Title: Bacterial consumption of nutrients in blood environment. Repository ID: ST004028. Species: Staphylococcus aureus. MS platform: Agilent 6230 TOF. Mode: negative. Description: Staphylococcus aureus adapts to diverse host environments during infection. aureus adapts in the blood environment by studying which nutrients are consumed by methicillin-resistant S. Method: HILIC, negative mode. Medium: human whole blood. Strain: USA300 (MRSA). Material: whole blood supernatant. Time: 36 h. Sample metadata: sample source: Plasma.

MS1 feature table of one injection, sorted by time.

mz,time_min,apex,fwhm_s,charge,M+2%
478.291,2.53,2.3e4,7,-,-
334.884,2.53,2.3e4,26,-,-
310.001,2.53,2.3e4,36,-,-
352.889,2.53,2.2e4,33,-,-
757.485,2.53,1.9e4,23,1,-
515.165,2.53,1.9e4,53,-,-
363.122,2.53,1.9e4,22,-,-
222.965,2.53,1.9e4,25,-,-
499.167,2.53,1.8e4,22,-,-
507.120,2.53,1.8e4,22,-,-
318.888,2.53,1.7e4,22,-,-
597.155,2.53,1.7e4,16,-,-
489.241,2.53,1.7e4,5,-,-
521.133,2.53,1.6e4,18,-,-
451.181,2.53,1.6e4,18,-,-
272.923,2.53,1.6e4,27,-,-
265.145,2.53,1.6e4,43,-,-
549.113,2.53,1.6e4,25,1,-
772.223,2.53,1.5e4,12,-,-
111.005,2.53,1.4e4,29,-,-
469.144,2.53,1.4e4,32,-,-
88.988,2.53,1.3e4,18,-,-
799.531,2.53,1.3e4,22,1,-
180.032,2.53,1.3e4,21,-,-
308.997,2.53,1.2e4,32,-,-
438.982,2.53,1.1e4,27,-,-
367.104,2.53,1.1e4,25,-,-
163.024,2.53,1.1e4,31,-,-
414.875,2.53,1.1e4,24,-,-
316.897,2.53,1.1e4,9,-,-
334.069,2.53,1.0e4,18,-,-
418.090,2.53,1.0e4,8,-,-
563.130,2.53,1.0e4,23,-,-
696.233,2.53,1.0e4,13,-,-
545.149,2.53,9.9e3,12,-,-
1012.140,2.53,9.7e3,13,-,-
353.208,2.53,9.7e3,45,-,-
753.234,2.53,9.4e3,18,-,-
479.288,2.53,9.2e3,10,-,-
763.369,2.53,9.2e3,23,-,-
